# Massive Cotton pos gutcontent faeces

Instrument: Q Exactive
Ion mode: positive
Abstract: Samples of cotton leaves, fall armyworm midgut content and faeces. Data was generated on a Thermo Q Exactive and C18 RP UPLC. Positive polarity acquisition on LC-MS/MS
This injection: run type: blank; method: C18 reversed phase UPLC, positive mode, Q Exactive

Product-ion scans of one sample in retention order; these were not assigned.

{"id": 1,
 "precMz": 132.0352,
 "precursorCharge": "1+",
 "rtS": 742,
 "mz": [78.9995, 79.9973, 88.0048, 89.0025, 97.0100, 98.0078, 100.0110, 100.0144, 111.0208, 112.0184, 115.9643, 116.9720, 117.9598, 119.8504],
 "rel": [212, 155, 999, 687, 174, 97, 21, 78, 75, 42, 146, 28, 72, 20]}

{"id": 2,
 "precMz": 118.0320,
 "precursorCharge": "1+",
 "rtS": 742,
 "mz": [56.9183, 59.0736, 76.9338, 77.0060, 89.9008, 95.0164, 95.0498, 95.9798, 96.0921, 111.9686, 112.9672, 118.0321],
 "rel": [27, 67, 71, 549, 28, 999, 35, 29, 34, 40, 82, 230]}

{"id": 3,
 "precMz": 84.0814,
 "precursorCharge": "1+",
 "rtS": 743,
 "mz": [56.0502, 57.0342, 65.0510, 74.9139, 84.0813],
 "rel": [999, 92, 94, 91, 207]}

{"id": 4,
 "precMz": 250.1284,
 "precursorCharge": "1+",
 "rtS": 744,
 "mz": [57.0706, 61.0110, 67.0547, 77.0059, 79.0214, 92.0254, 95.0163, 132.9950, 157.0155, 167.9170, 168.9459, 185.9278, 190.9327, 191.1098, 192.0689, 192.9826, 200.0966, 203.8811, 203.9383, 208.9436, 209.0916, 209.1016, 209.1211, 218.0967, 218.1075, 226.8978, 226.9543, 229.0007],
 "rel": [68, 128, 28, 91, 70, 32, 79, 31, 32, 116, 84, 293, 48, 46, 140, 83, 173, 53, 456, 825, 57, 140, 33, 52, 73, 36, 999, 40]}

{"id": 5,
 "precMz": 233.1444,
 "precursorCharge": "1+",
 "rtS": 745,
 "mz": [57.0706, 58.9872, 79.0216, 101.1095, 108.9686, 168.9251, 169.1069, 171.1381, 173.0932, 180.0999, 181.0894, 183.1213, 186.9364, 191.9412, 191.9619, 192.1178, 192.1268, 194.9398, 199.8735, 201.1222, 201.1329, 205.1590, 209.9513, 209.9688, 219.9110],
 "rel": [71, 46, 38, 42, 41, 60, 49, 116, 44, 70, 52, 488, 74, 94, 156, 206, 999, 52, 56, 266, 372, 45, 144, 46, 66]}

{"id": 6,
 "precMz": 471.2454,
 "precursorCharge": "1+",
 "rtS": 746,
 "mz": [55.9945, 70.0785, 166.9459, 168.9248, 176.9303, 177.0574, 183.9117, 184.9570, 194.9407, 205.9690, 209.9274, 212.9510, 217.9566, 219.9845, 220.2450, 225.1431, 227.9392, 234.0004, 235.9672, 248.0152, 258.9832, 261.0243, 262.0318, 276.0469, 381.9244, 415.1958, 425.2219, 456.2205],
 "rel": [23, 24, 196, 38, 48, 22, 49, 45, 999, 169, 42, 303, 551, 124, 25, 23, 31, 114, 85, 84, 36, 25, 31, 32, 23, 90, 24, 24]}

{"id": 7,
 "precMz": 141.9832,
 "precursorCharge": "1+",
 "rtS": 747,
 "mz": [59.9309, 72.9897, 74.9881, 77.9413, 100.9573, 118.9676, 141.9834],
 "rel": [115, 23, 22, 26, 100, 999, 147]}

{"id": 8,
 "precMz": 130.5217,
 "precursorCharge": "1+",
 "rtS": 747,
 "mz": [56.9800, 66.9968, 67.9354, 76.0021, 77.9993, 85.0074, 87.0046, 108.0232, 126.9722],
 "rel": [93, 130, 213, 312, 441, 999, 329, 843, 799]}

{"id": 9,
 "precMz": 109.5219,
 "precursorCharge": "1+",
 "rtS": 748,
 "mz": [68.9942, 74.9983, 77.0019, 77.9994, 86.0070, 87.0046],
 "rel": [36, 23, 22, 999, 33, 865]}

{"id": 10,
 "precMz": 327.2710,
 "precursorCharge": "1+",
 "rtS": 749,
 "mz": [67.0549, 69.0704, 77.0059, 81.0704, 83.0860, 95.0164, 95.0860, 97.0130, 97.1016, 98.9846, 109.1015, 111.1172, 117.0367, 118.0321, 147.0837, 174.9923, 251.0002, 281.2298, 309.2605, 327.2712],
 "rel": [29, 41, 603, 43, 43, 999, 40, 28, 40, 501, 31, 21, 23, 124, 21, 133, 27, 23, 78, 799]}

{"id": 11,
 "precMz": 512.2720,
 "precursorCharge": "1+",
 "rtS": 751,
 "mz": [166.9456, 176.9301, 184.9563, 194.9406, 205.9689, 212.9511, 217.9566, 219.9847, 234.0001, 235.9670, 248.0157, 258.9831, 415.1958],
 "rel": [127, 71, 23, 984, 47, 328, 999, 46, 60, 161, 27, 93, 51]}

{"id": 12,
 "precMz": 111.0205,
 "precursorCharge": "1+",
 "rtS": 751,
 "mz": [56.9655, 74.9062, 78.9995, 88.0047, 97.0100],
 "rel": [21, 21, 334, 999, 83]}

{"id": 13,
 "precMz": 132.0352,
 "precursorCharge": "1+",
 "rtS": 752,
 "mz": [69.9943, 78.9996, 79.9972, 88.0048, 89.0025, 91.0091, 97.0100, 98.0078, 100.0143, 111.0205, 112.0183, 115.9643, 116.9720, 117.9597],
 "rel": [31, 186, 165, 999, 787, 26, 99, 90, 63, 81, 66, 145, 25, 81]}

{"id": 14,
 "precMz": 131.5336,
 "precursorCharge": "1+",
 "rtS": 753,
 "mz": [50.9637, 70.0131, 78.9995, 88.0048, 97.0100, 111.0205, 115.9644, 116.9723],
 "rel": [22, 21, 285, 999, 69, 53, 181, 25]}

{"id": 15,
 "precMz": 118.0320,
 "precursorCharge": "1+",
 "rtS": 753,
 "mz": [58.0659, 59.0736, 64.9366, 74.9770, 76.9335, 77.0059, 85.8707, 95.0164, 95.0493, 95.8678, 111.9687, 112.9669, 118.0320],
 "rel": [31, 42, 25, 24, 54, 517, 26, 999, 26, 23, 39, 78, 186]}

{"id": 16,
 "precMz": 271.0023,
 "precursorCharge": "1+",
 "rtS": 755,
 "mz": [55.0549, 57.0706, 69.0705, 72.0450, 77.0059, 81.0706, 91.8723, 95.0164, 95.0862, 118.0320, 137.0587, 165.9777, 200.0973, 209.1019, 225.9454, 253.1974, 271.0027],
 "rel": [22, 24, 22, 999, 147, 26, 23, 309, 29, 41, 21, 32, 21, 43, 78, 45, 285]}

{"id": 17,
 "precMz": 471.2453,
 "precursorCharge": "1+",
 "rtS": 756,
 "mz": [83.0506, 133.0870, 166.9455, 168.9245, 176.9305, 181.9333, 183.9122, 184.9562, 194.9407, 195.9483, 205.9692, 207.1572, 209.9271, 211.9433, 212.9513, 217.9566, 219.9852, 223.9796, 227.9385, 234.0006, 235.9669, 237.9954, 248.0161, 258.9822, 262.0320, 273.0246, 304.0793, 415.1949],
 "rel": [27, 25, 178, 43, 49, 28, 28, 43, 999, 27, 188, 26, 45, 33, 335, 533, 170, 49, 48, 134, 61, 31, 112, 41, 54, 27, 27, 107]}

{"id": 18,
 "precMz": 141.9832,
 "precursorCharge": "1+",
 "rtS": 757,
 "mz": [53.9347, 56.9698, 59.9309, 64.9910, 69.0795, 100.9573, 118.9675, 141.9834],
 "rel": [26, 26, 108, 29, 27, 83, 999, 146]}

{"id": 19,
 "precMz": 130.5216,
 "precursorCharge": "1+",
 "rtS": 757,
 "mz": [52.9039, 58.9439, 66.9968, 76.0020, 77.9993, 85.0074, 87.0045, 97.0155, 108.0233, 113.9639, 124.0464, 126.9722, 127.9722],
 "rel": [84, 94, 89, 210, 205, 999, 373, 70, 493, 100, 91, 761, 97]}

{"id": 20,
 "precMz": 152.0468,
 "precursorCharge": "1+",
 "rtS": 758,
 "mz": [69.9942, 78.9995, 79.0184, 88.0047, 91.0090, 97.0100, 100.0143, 111.0205, 115.9643, 116.9722, 133.9747, 138.9800],
 "rel": [29, 194, 77, 999, 32, 157, 81, 513, 129, 24, 94, 86]}

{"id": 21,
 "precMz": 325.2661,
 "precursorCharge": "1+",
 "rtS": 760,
 "mz": [69.0704, 77.0059, 81.0705, 83.0861, 95.0164, 95.0859, 97.0132, 97.1016, 98.9846, 109.0319, 109.1016, 117.0368, 118.0321, 131.0524, 147.0836, 175.0966, 249.2576, 309.2604],
 "rel": [40, 687, 39, 65, 999, 34, 28, 48, 24, 26, 27, 20, 127, 25, 26, 28, 23, 79]}

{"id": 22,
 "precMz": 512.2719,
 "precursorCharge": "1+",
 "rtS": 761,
 "mz": [166.9456, 176.9301, 184.9562, 194.9406, 205.9692, 212.9510, 217.9565, 219.9848, 234.0005, 235.9671, 248.0162, 258.9829, 415.1959, 433.2058],
 "rel": [116, 46, 34, 999, 37, 371, 940, 52, 35, 163, 32, 90, 41, 32]}

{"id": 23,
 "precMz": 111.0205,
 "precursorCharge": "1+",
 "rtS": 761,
 "mz": [65.8857, 78.9995, 88.0048, 97.0100, 98.9624],
 "rel": [26, 463, 999, 107, 26]}

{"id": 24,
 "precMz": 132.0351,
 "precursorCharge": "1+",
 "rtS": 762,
 "mz": [78.9995, 79.0184, 79.9973, 88.0047, 89.0025, 91.0091, 97.0100, 98.0076, 100.0142, 111.0205, 112.0182, 115.9643, 116.9721, 117.9598],
 "rel": [223, 36, 128, 999, 634, 35, 157, 58, 46, 48, 37, 146, 42, 78]}

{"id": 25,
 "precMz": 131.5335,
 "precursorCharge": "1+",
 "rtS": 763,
 "mz": [52.9943, 78.9995, 79.0185, 88.0047, 97.0099, 111.0207, 115.9644, 116.9722],
 "rel": [22, 298, 47, 999, 113, 43, 123, 45]}

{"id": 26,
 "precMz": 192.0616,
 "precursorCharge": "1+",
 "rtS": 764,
 "mz": [68.9828, 72.0450, 82.0143, 86.9933, 96.9955, 100.0247, 110.0089, 118.0351, 123.9645, 128.0194, 146.0298, 150.0219, 151.0353, 169.0350],
 "rel": [36, 49, 76, 28, 82, 67, 258, 22, 100, 999, 104, 41, 180, 38]}

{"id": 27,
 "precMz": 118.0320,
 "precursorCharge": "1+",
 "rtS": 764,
 "mz": [59.0735, 76.9336, 77.0059, 95.0164, 95.0490, 112.9668, 118.0321],
 "rel": [41, 29, 449, 999, 21, 52, 180]}

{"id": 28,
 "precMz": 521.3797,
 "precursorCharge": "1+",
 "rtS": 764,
 "mz": [63.0253, 66.9329, 72.0449, 79.0227, 115.8862, 120.0477, 156.8700, 156.9986, 172.9931, 173.0741, 191.0844, 294.3687, 297.7153, 414.3216, 432.3324, 440.2579, 440.3383, 457.3640, 458.3475, 467.3467, 485.3205, 485.3587, 486.3421, 503.3690, 504.3530, 521.3800],
 "rel": [27, 26, 149, 37, 34, 43, 34, 87, 122, 422, 229, 42, 35, 76, 146, 31, 36, 74, 157, 57, 65, 863, 41, 525, 350, 999]}

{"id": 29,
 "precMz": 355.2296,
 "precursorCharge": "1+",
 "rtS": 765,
 "mz": [61.0110, 69.0704, 75.0266, 77.0059, 79.0216, 83.0862, 93.0702, 95.0162, 95.0859, 97.1016, 105.0703, 108.8970, 117.0732, 131.0887, 167.0517, 181.0675, 183.0843, 185.0631, 195.0833, 218.8671, 293.8112, 308.8992, 314.2952, 319.2095, 325.6512, 331.9166, 332.3062, 337.2189],
 "rel": [128, 51, 115, 192, 52, 45, 42, 242, 42, 33, 36, 33, 97, 112, 34, 45, 32, 34, 119, 44, 32, 150, 171, 81, 34, 88, 261, 999]}

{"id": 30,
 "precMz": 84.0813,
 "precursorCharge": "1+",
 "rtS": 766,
 "mz": [56.0502, 60.0117, 84.0813],
 "rel": [999, 126, 495]}

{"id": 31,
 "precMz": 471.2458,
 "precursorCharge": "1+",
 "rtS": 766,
 "mz": [71.9782, 112.0367, 112.0409, 133.1454, 142.8827, 148.9354, 166.9460, 176.9311, 181.9325, 183.9118, 184.9566, 194.9408, 205.9695, 212.9513, 216.2442, 217.9565, 219.9850, 223.9801, 227.9384, 234.0009, 235.9671, 248.0160, 258.9829, 262.0322, 270.2132, 361.2847, 415.1956, 433.2052],
 "rel": [27, 29, 29, 26, 27, 29, 212, 50, 32, 36, 69, 999, 153, 343, 57, 509, 204, 42, 46, 86, 60, 84, 52, 33, 27, 32, 72, 46]}

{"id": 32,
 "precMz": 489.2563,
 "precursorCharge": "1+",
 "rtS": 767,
 "mz": [68.9280, 69.8841, 87.9743, 160.2046, 165.9561, 194.9406, 207.9721, 217.9565, 218.7537, 235.9667, 237.1222, 239.0951, 352.9170, 409.1992],
 "rel": [324, 307, 329, 348, 310, 999, 607, 880, 308, 453, 300, 529, 338, 327]}

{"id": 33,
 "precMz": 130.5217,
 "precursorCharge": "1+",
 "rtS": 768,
 "mz": [62.9464, 67.9355, 76.0020, 77.9994, 85.0074, 88.0099, 88.0397, 97.0155, 108.0232, 126.9722, 127.9721],
 "rel": [93, 166, 309, 137, 999, 214, 139, 121, 481, 576, 117]}

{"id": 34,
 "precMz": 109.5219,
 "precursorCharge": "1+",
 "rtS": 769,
 "mz": [74.9982, 77.0015, 77.9994, 86.0068, 87.0046],
 "rel": [20, 27, 999, 25, 866]}

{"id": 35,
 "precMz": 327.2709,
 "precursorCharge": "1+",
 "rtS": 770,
 "mz": [67.0549, 69.0705, 77.0059, 81.0705, 83.0861, 95.0164, 95.0861, 97.0131, 97.1015, 109.1016, 111.1171, 118.0321, 249.2578, 309.2604, 327.2711],
 "rel": [22, 42, 572, 33, 40, 999, 53, 30, 43, 25, 21, 149, 28, 73, 813]}

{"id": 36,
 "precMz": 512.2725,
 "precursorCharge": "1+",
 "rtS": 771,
 "mz": [148.9353, 166.9457, 176.9301, 194.9407, 205.9692, 212.9512, 217.9567, 219.9848, 234.0007, 235.9674, 248.0158, 258.9833, 415.1956],
 "rel": [22, 97, 59, 999, 40, 296, 903, 44, 45, 158, 25, 72, 46]}

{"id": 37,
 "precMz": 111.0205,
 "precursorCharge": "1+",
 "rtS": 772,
 "mz": [69.9944, 70.0133, 73.9347, 77.9991, 78.9996, 88.0048, 96.0971, 97.0099],
 "rel": [24, 22, 21, 23, 375, 999, 21, 74]}

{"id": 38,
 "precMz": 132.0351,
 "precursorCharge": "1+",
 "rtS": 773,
 "mz": [70.9922, 78.9995, 79.9972, 88.0048, 89.0024, 91.0092, 97.0100, 98.0077, 100.0145, 111.0206, 112.0182, 115.9643, 116.9722, 117.9597, 118.9677],
 "rel": [26, 191, 131, 999, 735, 29, 166, 117, 50, 84, 71, 152, 30, 74, 26]}

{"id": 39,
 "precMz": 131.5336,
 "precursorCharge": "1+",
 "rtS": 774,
 "mz": [69.9943, 78.9996, 88.0047, 97.0099, 111.0210, 115.9642],
 "rel": [29, 303, 999, 116, 38, 133]}

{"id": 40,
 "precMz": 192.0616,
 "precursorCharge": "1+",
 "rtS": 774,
 "mz": [68.9827, 72.0450, 82.0143, 96.9956, 100.0249, 110.0090, 118.9841, 123.9644, 128.0194, 136.1203, 141.9593, 146.0298, 146.9798, 150.0218, 151.0352, 168.9976, 169.0343],
 "rel": [44, 39, 67, 98, 72, 302, 31, 95, 999, 25, 21, 128, 25, 47, 205, 25, 42]}

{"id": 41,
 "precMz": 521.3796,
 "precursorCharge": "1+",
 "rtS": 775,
 "mz": [63.0550, 71.0609, 72.0449, 120.0477, 129.0728, 138.9877, 146.0632, 154.9823, 156.9982, 165.9330, 172.9934, 173.0741, 191.0844, 218.2665, 218.2773, 341.2689, 387.9890, 414.3219, 423.1403, 432.3318, 442.3171, 457.3632, 458.3475, 467.3473, 485.3585, 503.3691, 504.3534, 521.3800],
 "rel": [26, 36, 115, 45, 26, 55, 49, 33, 62, 27, 91, 432, 263, 27, 57, 29, 30, 81, 33, 115, 30, 51, 113, 41, 765, 506, 324, 999]}

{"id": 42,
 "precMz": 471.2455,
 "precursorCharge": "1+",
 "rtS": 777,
 "mz": [69.9386, 98.9426, 134.0605, 166.9458, 176.9302, 194.9407, 205.9693, 209.9279, 212.9510, 217.9565, 219.9848, 227.9382, 234.0007, 235.9673, 248.0161, 258.9824, 276.0476, 345.0280, 356.3297, 415.1964, 433.2068, 461.1341],
 "rel": [36, 28, 27, 144, 55, 999, 137, 44, 343, 526, 133, 84, 119, 76, 92, 56, 42, 34, 33, 114, 41, 39]}

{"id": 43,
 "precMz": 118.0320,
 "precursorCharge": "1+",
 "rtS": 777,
 "mz": [58.0657, 72.0814, 72.9517, 76.9336, 77.0059, 95.0164, 95.0497, 111.9686, 112.9673, 118.0322],
 "rel": [28, 27, 21, 45, 540, 999, 26, 32, 46, 213]}

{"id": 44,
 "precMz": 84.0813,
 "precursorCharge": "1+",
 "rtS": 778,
 "mz": [53.0030, 53.9732, 56.0502, 84.0812],
 "rel": [143, 99, 999, 129]}

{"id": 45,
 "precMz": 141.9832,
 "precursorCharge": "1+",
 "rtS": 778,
 "mz": [59.9309, 100.9572, 118.9676, 141.9833],
 "rel": [93, 102, 999, 158]}

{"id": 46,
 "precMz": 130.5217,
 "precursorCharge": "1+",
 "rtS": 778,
 "mz": [67.9355, 76.0020, 85.0073, 87.0046, 97.0169, 108.0232, 113.9640, 118.9433, 126.9722],
 "rel": [140, 315, 999, 323, 121, 620, 115, 103, 695]}

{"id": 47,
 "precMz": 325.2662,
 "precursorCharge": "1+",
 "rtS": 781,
 "mz": [67.0548, 69.0705, 77.0059, 81.0704, 83.0860, 95.0164, 95.0860, 97.1017, 109.0319, 109.1014, 118.0321, 147.0834, 309.2607],
 "rel": [27, 36, 659, 39, 40, 999, 49, 35, 31, 25, 132, 24, 71]}

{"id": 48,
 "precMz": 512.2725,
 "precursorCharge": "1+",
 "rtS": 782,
 "mz": [166.9456, 176.9297, 194.9406, 205.9685, 212.9511, 217.9565, 219.9846, 233.9997, 235.9671, 248.0155, 258.9831, 415.1956, 433.2050],
 "rel": [119, 64, 999, 46, 309, 935, 56, 33, 158, 30, 99, 50, 26]}

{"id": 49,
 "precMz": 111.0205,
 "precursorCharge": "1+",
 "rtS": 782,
 "mz": [59.0443, 77.9993, 78.9995, 88.0047, 97.0100],
 "rel": [20, 49, 328, 999, 99]}

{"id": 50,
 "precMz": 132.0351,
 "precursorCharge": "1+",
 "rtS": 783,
 "mz": [78.9994, 79.0184, 79.9973, 88.0048, 89.0025, 91.0093, 97.0100, 98.0076, 100.0143, 111.0205, 112.0182, 115.9643, 116.9721, 117.9597],
 "rel": [146, 31, 135, 999, 592, 31, 147, 88, 63, 95, 54, 165, 44, 87]}

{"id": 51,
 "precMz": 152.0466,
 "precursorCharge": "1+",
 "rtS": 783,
 "mz": [69.9941, 78.9995, 79.0184, 88.0047, 91.0092, 97.0099, 100.0143, 111.0205, 115.9642, 116.9721, 133.9746, 138.9799],
 "rel": [37, 209, 65, 999, 31, 135, 86, 485, 123, 23, 94, 93]}
